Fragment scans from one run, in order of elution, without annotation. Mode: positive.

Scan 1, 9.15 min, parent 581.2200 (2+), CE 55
179.0857 / 1.00; 178.0778 / 0.45; 180.0891 / 0.09; 330.1125 / 0.08; 340.0969 / 0.05; 312.1023 / 0.05; 229.0498 / 0.04; 568.2435 / 0.04; 540.2507 / 0.02; 119.0858 / 0.02; 228.0657 / 0.02; 358.1070 / 0.02; 120.0812 / 0.02; 86.0970 / 0.02

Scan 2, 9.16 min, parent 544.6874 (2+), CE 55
179.0858 / 1.00; 178.0779 / 0.44; 273.0435 / 0.18; 241.0538 / 0.16; 180.0891 / 0.15; 271.0643 / 0.15; 253.0537 / 0.11; 259.0643 / 0.07; 255.0330 / 0.05; 291.0539 / 0.04; 175.0280 / 0.04; 296.0599 / 0.03; 396.1127 / 0.03; 274.0468 / 0.03

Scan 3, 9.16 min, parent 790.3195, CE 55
179.0861 / 1.00; 338.0812 / 0.72; 178.0779 / 0.64; 356.0919 / 0.45; 273.0433 / 0.29; 272.0556 / 0.20; 241.0527 / 0.18; 70.0659 / 0.17; 303.1215 / 0.17; 180.0891 / 0.16; 172.0284 / 0.15; 56.9656 / 0.15; 229.0499 / 0.12; 384.0867 / 0.12

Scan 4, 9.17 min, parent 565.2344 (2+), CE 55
179.0859 / 1.00; 178.0779 / 0.49; 180.0890 / 0.16; 330.1132 / 0.10; 119.0858 / 0.06; 340.0967 / 0.04; 312.1026 / 0.04; 568.2451 / 0.03; 273.0436 / 0.03; 241.0535 / 0.03; 229.0502 / 0.03; 331.1166 / 0.02; 358.1085 / 0.02

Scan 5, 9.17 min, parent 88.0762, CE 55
88.0763 / 1.00; 59.9886 / 0.01

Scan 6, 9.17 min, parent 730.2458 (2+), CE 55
179.0858 / 1.00; 178.0779 / 0.45; 273.0435 / 0.19; 241.0537 / 0.17; 253.0538 / 0.13; 271.0643 / 0.13; 180.0890 / 0.12; 255.0329 / 0.06; 259.0645 / 0.06; 291.0539 / 0.04; 250.0057 / 0.03; 396.1127 / 0.03; 175.0280 / 0.03; 133.0320 / 0.02

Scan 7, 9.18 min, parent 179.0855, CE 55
179.0859 / 1.00; 177.0701 / 0.02

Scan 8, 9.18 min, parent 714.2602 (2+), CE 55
179.0858 / 1.00; 178.0779 / 0.44; 273.0435 / 0.26; 241.0537 / 0.22; 271.0643 / 0.19; 253.0538 / 0.14; 180.0891 / 0.13; 259.0643 / 0.07; 255.0331 / 0.06; 291.0541 / 0.06; 396.1125 / 0.05; 175.0280 / 0.05; 296.0601 / 0.03; 116.0710 / 0.03

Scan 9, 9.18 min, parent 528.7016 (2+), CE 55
179.0858 / 1.00; 178.0779 / 0.44; 273.0435 / 0.25; 241.0537 / 0.23; 253.0538 / 0.20; 271.0642 / 0.20; 180.0891 / 0.14; 175.0280 / 0.09; 255.0330 / 0.09; 259.0644 / 0.07; 274.0470 / 0.06; 242.0571 / 0.05; 291.0544 / 0.05; 272.0676 / 0.05

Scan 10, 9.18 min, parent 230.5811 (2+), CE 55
179.0857 / 1.00; 178.0779 / 0.36; 56.9656 / 0.23; 180.0890 / 0.14; 174.0439 / 0.10; 146.0490 / 0.10; 156.0333 / 0.09; 192.0544 / 0.08; 144.0333 / 0.05; 210.0650 / 0.05; 128.0385 / 0.03; 126.0230 / 0.02; 164.0594 / 0.02

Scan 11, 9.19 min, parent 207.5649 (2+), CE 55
179.0859 / 1.00; 178.0779 / 0.61; 204.8484 / 0.36; 149.0599 / 0.30; 180.0891 / 0.23; 162.0912 / 0.22; 304.8690 / 0.17; 57.0707 / 0.16; 56.9656 / 0.15; 128.0021 / 0.14; 120.0809 / 0.13; 119.0859 / 0.13; 107.0862 / 0.13; 176.0232 / 0.12

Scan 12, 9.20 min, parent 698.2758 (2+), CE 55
179.0858 / 1.00; 178.0779 / 0.44; 273.0436 / 0.20; 253.0538 / 0.19; 271.0643 / 0.18; 241.0537 / 0.18; 180.0890 / 0.15; 396.1123 / 0.08; 175.0280 / 0.07; 255.0329 / 0.06; 259.0645 / 0.05; 116.0710 / 0.04; 378.1014 / 0.04; 291.0540 / 0.04

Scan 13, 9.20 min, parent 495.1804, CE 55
273.0435 / 1.00; 241.0537 / 0.92; 271.0643 / 0.41; 253.0538 / 0.38; 56.9656 / 0.38; 175.0280 / 0.32; 255.0330 / 0.31; 259.0644 / 0.29; 179.0859 / 0.22; 291.0541 / 0.22; 178.0779 / 0.11; 193.0386 / 0.11; 296.0596 / 0.11; 264.0699 / 0.10

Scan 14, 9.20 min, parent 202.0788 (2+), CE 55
179.0860 / 1.00; 178.0780 / 0.71; 158.0664 / 0.19; 180.0891 / 0.16; 128.0022 / 0.15; 128.0560 / 0.13; 146.0126 / 0.12; 176.0234 / 0.11; 146.0663 / 0.11; 158.0128 / 0.07; 203.7880 / 0.03; 140.0559 / 0.03; 181.0828 / 0.03; 130.0718 / 0.03

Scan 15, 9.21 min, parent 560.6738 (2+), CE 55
179.0859 / 1.00; 178.0780 / 0.46; 241.0539 / 0.18; 273.0437 / 0.17; 180.0891 / 0.12; 271.0644 / 0.10; 253.0540 / 0.08; 255.0335 / 0.05; 259.0648 / 0.05; 291.0538 / 0.04; 250.0059 / 0.03; 175.0280 / 0.03; 224.0272 / 0.03; 242.0572 / 0.03

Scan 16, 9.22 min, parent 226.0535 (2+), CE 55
179.0860 / 1.00; 178.0780 / 0.47; 128.0022 / 0.27; 176.0233 / 0.23; 146.0127 / 0.17; 158.0127 / 0.15; 180.0892 / 0.14; 56.9657 / 0.09; 203.0350 / 0.08; 107.0862 / 0.06; 304.8779 / 0.05; 184.2061 / 0.05; 199.0392 / 0.05; 55.0551 / 0.05

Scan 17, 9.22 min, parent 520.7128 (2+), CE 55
179.0858 / 1.00; 178.0779 / 0.37; 72.0815 / 0.10; 180.0891 / 0.10; 280.0821 / 0.10; 255.0868 / 0.08; 116.0710 / 0.04; 201.0722 / 0.04; 385.1339 / 0.03; 165.0700 / 0.03; 281.0839 / 0.02; 202.6881 / 0.02; 219.0824 / 0.02; 98.0607 / 0.02

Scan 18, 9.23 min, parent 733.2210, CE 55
165.0702 / 1.00; 179.0859 / 0.78; 239.0156 / 0.40; 269.0260 / 0.30; 178.0780 / 0.29; 268.9900 / 0.28; 166.0788 / 0.18; 264.0110 / 0.15; 255.0105 / 0.11; 271.0055 / 0.11; 223.0207 / 0.10; 287.0004 / 0.10; 180.0892 / 0.07; 181.0650 / 0.06

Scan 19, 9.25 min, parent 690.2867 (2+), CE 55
179.0858 / 1.00; 178.0780 / 0.39; 280.0821 / 0.13; 180.0892 / 0.11; 255.0869 / 0.09; 202.1200 / 0.04; 201.0723 / 0.04; 116.0711 / 0.03; 281.0846 / 0.03; 98.0607 / 0.02; 219.0827 / 0.02; 303.0979 / 0.02; 273.0443 / 0.02; 304.8776 / 0.02

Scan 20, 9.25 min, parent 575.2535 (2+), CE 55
179.0860 / 1.00; 178.0780 / 0.59; 180.0892 / 0.16; 241.0539 / 0.08; 273.0440 / 0.07; 253.0540 / 0.04; 175.0280 / 0.04; 274.0473 / 0.04; 242.0570 / 0.04; 271.0631 / 0.03; 517.2147 / 0.03; 255.0336 / 0.03; 254.0578 / 0.02; 273.0916 / 0.02

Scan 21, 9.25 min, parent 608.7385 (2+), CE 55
179.0859 / 1.00; 178.0779 / 0.52; 180.0891 / 0.13; 330.1128 / 0.11; 312.1022 / 0.06; 340.0974 / 0.06; 229.0499 / 0.05; 194.1180 / 0.03; 568.2451 / 0.03; 228.0658 / 0.03; 540.2504 / 0.03; 358.1077 / 0.03; 454.1773 / 0.02; 453.1811 / 0.02

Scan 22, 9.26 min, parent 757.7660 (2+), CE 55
179.0859 / 1.00; 178.0780 / 0.47; 273.0437 / 0.15; 180.0892 / 0.15; 241.0538 / 0.14; 146.0603 / 0.11; 271.0644 / 0.11; 188.0709 / 0.11; 253.0540 / 0.10; 216.0335 / 0.09; 215.0495 / 0.07; 287.0342 / 0.06; 262.0389 / 0.05; 261.0547 / 0.05

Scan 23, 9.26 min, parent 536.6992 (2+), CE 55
179.0858 / 1.00; 178.0780 / 0.34; 180.0891 / 0.11; 165.0702 / 0.06; 255.0869 / 0.04; 116.0711 / 0.04; 280.0818 / 0.03; 239.0159 / 0.03; 269.0265 / 0.02; 241.0540 / 0.02

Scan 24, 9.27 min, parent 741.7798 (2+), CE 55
179.0858 / 1.00; 178.0779 / 0.36; 273.0437 / 0.12; 180.0891 / 0.11; 253.0539 / 0.11; 241.0538 / 0.10; 271.0644 / 0.10; 146.0602 / 0.09; 188.0709 / 0.08; 216.0335 / 0.06; 215.0495 / 0.05; 175.0280 / 0.04; 396.1124 / 0.04; 261.0549 / 0.04

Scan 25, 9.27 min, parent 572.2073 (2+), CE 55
179.0858 / 1.00; 178.0779 / 0.50; 273.0435 / 0.16; 241.0537 / 0.15; 271.0643 / 0.12; 180.0891 / 0.12; 146.0602 / 0.12; 253.0539 / 0.12; 216.0335 / 0.10; 188.0708 / 0.08; 215.0494 / 0.08; 175.0279 / 0.06; 255.0331 / 0.05; 234.0442 / 0.05

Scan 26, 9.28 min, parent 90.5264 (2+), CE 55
65.0394 / 1.00; 113.9641 / 0.65; 131.9745 / 0.23; 72.9379 / 0.16; 115.9646 / 0.14; 87.0046 / 0.14; 56.9656 / 0.11; 116.9723 / 0.09; 74.2934 / 0.09; 68.9529 / 0.09; 65.8170 / 0.08; 65.8043 / 0.08; 71.2926 / 0.07; 84.5805 / 0.07

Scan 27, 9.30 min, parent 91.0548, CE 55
91.0548 / 1.00; 65.0394 / 0.19; 52.0191 / 0.01; 56.9657 / 0.01; 65.9294 / 0.01; 56.9241 / 0.01; 66.9999 / 0.01; 65.9052 / 0.01; 65.9078 / 0.01

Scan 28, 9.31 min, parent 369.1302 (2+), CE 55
179.0859 / 1.00; 178.0779 / 0.59; 180.0891 / 0.17; 192.0547 / 0.17; 210.0653 / 0.15; 56.9656 / 0.12; 146.0489 / 0.05; 174.0441 / 0.05; 144.0332 / 0.04; 156.0335 / 0.04; 121.0651 / 0.04; 273.0437 / 0.04; 241.0536 / 0.03; 205.9059 / 0.03

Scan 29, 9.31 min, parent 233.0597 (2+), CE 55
179.0860 / 1.00; 178.0779 / 0.67; 130.0654 / 0.41; 261.0550 / 0.22; 243.0445 / 0.18; 180.0892 / 0.14; 273.0436 / 0.12; 215.0494 / 0.11; 241.0537 / 0.10; 186.0747 / 0.10; 56.9656 / 0.09; 159.0918 / 0.06; 255.0329 / 0.06; 192.0337 / 0.06

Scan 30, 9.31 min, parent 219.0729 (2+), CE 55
179.0858 / 1.00; 192.0336 / 0.62; 178.0780 / 0.58; 202.7264 / 0.23; 210.0441 / 0.15; 304.8831 / 0.12; 194.0493 / 0.12; 304.8616 / 0.12; 202.7381 / 0.09; 74.4714 / 0.06; 161.1029 / 0.06; 68.7970 / 0.06; 212.0593 / 0.06; 203.1437 / 0.05

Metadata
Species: Bacteroides fragilis
Acquired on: Thermo Q-Exactive HF
Sample: strain: ATCC 25285; method: Fmoc-derivatization-LC-HRMS; time: 24 h; treatment: 13C-labelled inulin tracer; material: microbial cells; sample source: Bacteroides fragilis cells
Project: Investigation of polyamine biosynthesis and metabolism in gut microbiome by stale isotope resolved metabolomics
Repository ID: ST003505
